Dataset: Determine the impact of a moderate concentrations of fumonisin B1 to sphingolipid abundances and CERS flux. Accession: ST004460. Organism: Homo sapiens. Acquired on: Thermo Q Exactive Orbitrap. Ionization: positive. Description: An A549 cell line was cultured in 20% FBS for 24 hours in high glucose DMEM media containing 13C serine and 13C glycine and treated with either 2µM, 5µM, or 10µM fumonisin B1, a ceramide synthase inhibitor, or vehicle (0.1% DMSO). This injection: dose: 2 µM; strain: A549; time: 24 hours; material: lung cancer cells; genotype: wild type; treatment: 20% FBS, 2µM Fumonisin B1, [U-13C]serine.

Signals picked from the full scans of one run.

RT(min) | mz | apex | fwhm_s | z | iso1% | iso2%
8.40 | 320.316 | 2.5e5 | 5 | 1 | 20 | -
8.40 | 565.401 | 2.2e5 | 5 | 1 | 36 | -
8.41 | 510.437 | 5.6e5 | 5 | 1 | 26 | -
8.41 | 303.290 | 4.6e5 | 5 | 1 | 15 | -
8.41 | 350.303 | 4.2e5 | 5 | 1 | 24 | -
8.41 | 725.522 | 2.4e5 | 5 | 2 | 86 | -
8.41 | 460.356 | 2.1e5 | 5 | 2 | 69 | -
8.42 | 393.298 | 2.2e5 | 6 | - | - | -
8.44 | 703.509 | 3.5e5 | 5 | 2 | 84 | -
8.44 | 517.424 | 2.5e5 | 8 | - | - | -
8.44 | 538.388 | 2.1e5 | 5 | 1 | 30 | -
8.44 | 495.442 | 1.9e5 | 8 | 1 | 38 | -
8.47 | 501.372 | 4.1e5 | 5 | 1 | 26 | -
8.47 | 523.354 | 1.5e5 | 5 | 1 | 21 | -
8.48 | 360.352 | 2.3e5 | 5 | 1 | 20 | -
8.50 | 681.496 | 4.5e5 | 5 | 2 | 67 | -
8.51 | 466.411 | 4.3e5 | 4 | 1 | 24 | -
8.51 | 379.282 | 1.7e5 | 5 | 1 | 20 | -
8.55 | 659.482 | 5.1e5 | 5 | 2 | 78 | -
8.55 | 508.377 | 6.5e5 | 7 | 1 | 26 | -
8.57 | 459.266 | 4.8e5 | 4 | 1 | 29 | -
8.57 | 651.382 | 3.4e5 | 5 | 1 | 42 | -
8.59 | 637.469 | 5.7e5 | 5 | 2 | 71 | -
8.60 | 1256.905 | 1.7e5 | 5 | 1 | 70 | -
8.61 | 538.388 | 5.9e5 | 6 | 1 | 35 | -
8.61 | 503.408 | 5.0e5 | 6 | 1 | 28 | -
8.61 | 542.413 | 5.0e5 | 6 | - | - | -
8.61 | 439.319 | 3.9e5 | 3 | 1 | 45 | -
8.61 | 623.359 | 3.8e5 | 5 | 1 | 31 | 31
8.61 | 481.426 | 2.4e5 | 9 | 1 | 28 | -
8.61 | 422.384 | 2.0e5 | 5 | - | - | -
8.62 | 506.327 | 7.9e5 | 4 | 1 | 28 | -
8.62 | 560.369 | 7.5e5 | 4 | 1 | 32 | -
8.62 | 564.395 | 6.9e5 | 4 | - | - | -
8.62 | 581.375 | 6.6e5 | 4 | 1 | 27 | -
8.62 | 635.497 | 5.9e5 | 5 | 1 | 42 | 14
8.62 | 530.359 | 5.1e5 | 4 | 1 | 31 | -
8.62 | 383.284 | 3.4e5 | 5 | 1 | 19 | -
8.62 | 498.452 | 3.2e5 | 8 | 1 | 32 | -
8.62 | 629.479 | 2.5e5 | 5 | 1 | 40 | -
8.62 | 673.364 | 2.4e5 | 4 | 1 | 37 | -
8.62 | 447.381 | 2.3e5 | 7 | - | - | -
8.62 | 371.163 | 2.0e5 | 10 | - | - | -
8.62 | 357.147 | 1.9e5 | 25 | - | - | -
8.62 | 475.413 | 1.6e5 | 11 | - | - | -
8.62 | 505.387 | 1.6e5 | 12 | - | - | -
8.62 | 443.341 | 1.5e5 | 7 | - | - | -
8.62 | 419.350 | 1.5e5 | 6 | - | - | -
8.62 | 532.374 | 6.5e5 | 4 | 1 | 36 | -
8.62 | 307.261 | 5.8e5 | 4 | 1 | 15 | -
8.62 | 510.393 | 4.5e5 | 6 | 1 | 41 | -
8.62 | 517.423 | 4.1e5 | 5 | 1 | 35 | -
8.62 | 546.353 | 2.5e5 | 5 | - | - | -
8.62 | 667.555 | 2.4e5 | 4 | 1 | 32 | -
8.62 | 891.770 | 2.2e5 | 4 | 1 | 56 | -
8.62 | 591.533 | 2.0e5 | 4 | 1 | 47 | -
8.62 | 614.519 | 1.7e5 | 4 | - | - | -
8.62 | 541.421 | 1.7e5 | 4 | - | - | -
8.62 | 421.329 | 1.7e5 | 6 | - | - | -
8.62 | 365.278 | 1.6e5 | 6 | - | - | -
8.63 | 505.424 | 2.2e5 | 5 | 1 | 38 | -
8.63 | 497.382 | 2.0e5 | 6 | - | - | -
8.63 | 617.512 | 1.7e5 | 7 | 1 | 46 | -
8.63 | 547.434 | 1.6e5 | 7 | - | - | -
8.64 | 615.456 | 7.2e5 | 4 | 2 | 58 | -
8.64 | 407.277 | 6.7e5 | 7 | 1 | 27 | -
8.64 | 607.498 | 1.7e5 | 5 | - | - | -
8.64 | 463.376 | 1.7e5 | 12 | - | - | -
8.64 | 531.439 | 1.5e5 | 6 | - | - | -
8.65 | 533.455 | 7.1e5 | 5 | 1 | 32 | -
8.65 | 511.283 | 3.4e5 | 5 | 1 | 28 | -
8.65 | 1212.879 | 2.5e5 | 5 | 1 | 84 | 27
8.65 | 393.298 | 2.5e5 | 6 | - | - | -
8.65 | 355.070 | 2.2e5 | 5 | - | - | -
8.65 | 561.450 | 2.0e5 | 6 | 1 | 35 | -
8.66 | 369.352 | 1.3e6 | 5 | 1 | 28 | -
8.66 | 575.465 | 6.6e5 | 6 | 1 | 36 | -
8.66 | 628.195 | 5.2e5 | 5 | 1 | 51 | 32
8.66 | 457.193 | 2.5e5 | 4 | 1 | 37 | -
8.66 | 551.392 | 1.9e5 | 4 | - | - | -
8.66 | 308.144 | 1.9e5 | 4 | - | - | -
8.67 | 360.352 | 4.8e5 | 5 | 1 | 25 | -
8.67 | 407.313 | 4.5e5 | 5 | 1 | 29 | -
8.67 | 488.312 | 4.3e5 | 5 | 1 | 27 | -
8.67 | 480.311 | 2.7e5 | 5 | 1 | 37 | -
8.67 | 589.481 | 1.9e5 | 7 | 1 | 39 | -
8.68 | 466.330 | 1.1e6 | 5 | 1 | 24 | 9
8.68 | 545.336 | 9.7e5 | 5 | 1 | 27 | -
8.68 | 510.294 | 2.2e5 | 5 | - | - | -
8.68 | 436.264 | 1.9e5 | 5 | - | - | -
8.68 | 603.295 | 1.5e5 | 5 | 1 | 53 | -
8.69 | 1168.853 | 3.9e5 | 5 | 1 | 63 | 22
8.70 | 593.443 | 7.7e5 | 5 | 2 | 64 | -
8.71 | 402.322 | 2.6e5 | 7 | 1 | 22 | -
8.71 | 385.295 | 2.0e5 | 7 | 1 | 25 | -
8.74 | 439.358 | 2.4e5 | 5 | 1 | 37 | -
8.75 | 571.430 | 8.6e5 | 5 | 2 | 56 | -
8.75 | 1124.827 | 5.2e5 | 5 | 1 | 65 | 24
8.75 | 408.309 | 3.3e5 | 5 | 1 | 20 | -
8.76 | 568.479 | 1.7e6 | 5 | 1 | 31 | 6
